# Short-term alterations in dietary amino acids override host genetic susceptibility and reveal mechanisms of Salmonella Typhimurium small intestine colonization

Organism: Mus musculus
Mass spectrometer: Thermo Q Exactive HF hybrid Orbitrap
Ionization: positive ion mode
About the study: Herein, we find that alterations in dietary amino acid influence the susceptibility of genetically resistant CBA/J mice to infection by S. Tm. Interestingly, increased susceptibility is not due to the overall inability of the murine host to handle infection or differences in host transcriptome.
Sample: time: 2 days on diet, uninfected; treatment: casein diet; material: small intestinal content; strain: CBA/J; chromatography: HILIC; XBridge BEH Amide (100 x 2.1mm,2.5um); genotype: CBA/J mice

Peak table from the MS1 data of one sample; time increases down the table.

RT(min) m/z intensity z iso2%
8.26 373.1715 6.1e5 - -
8.27 405.1979 1.1e6 1 -
8.27 274.2123 1.1e6 1 -
8.27 345.1766 6.1e5 - -
8.27 716.3205 5.2e5 1 -
8.27 678.3815 4.1e5 - -
8.27 109.0283 8.7e5 - -
8.27 516.2764 8.6e5 - -
8.27 343.2337 6.0e5 - -
8.27 526.7658 5.0e5 2 -
8.28 127.0389 2.5e6 - -
8.28 147.0764 7.5e5 - -
8.28 179.1026 3.9e5 - -
8.28 294.1811 2.4e6 1 -
8.29 163.0794 2.1e6 1 -
8.29 163.0600 1.7e6 - -
8.29 475.1767 6.3e5 1 -
8.29 365.1738 6.0e5 1 -
8.29 331.1609 5.6e5 1 -
8.29 99.0442 4.8e5 - -
8.29 490.1764 4.3e5 - -
8.29 360.1366 3.2e5 - -
8.30 127.0389 2.7e6 1 -
8.30 515.7748 1.6e6 1 -
8.30 1030.5418 3.4e5 - -
8.30 450.2191 3.3e5 1 -
8.30 505.2798 1.2e6 - -
8.30 109.0283 1.1e6 1 -
8.30 96.0446 6.4e5 - -
8.30 551.2925 3.5e5 - -
8.30 81.0340 3.5e5 - -
8.31 342.1392 2.8e6 1 3
8.31 685.2390 6.3e5 - -
8.31 381.1476 1.8e6 - -
8.31 446.2969 8.6e5 1 -
8.31 126.0549 6.9e5 - -
8.31 343.1232 3.7e5 - -
8.31 349.1602 3.5e5 1 -
8.32 317.2181 4.6e5 1 -
8.32 364.1209 4.0e5 - -
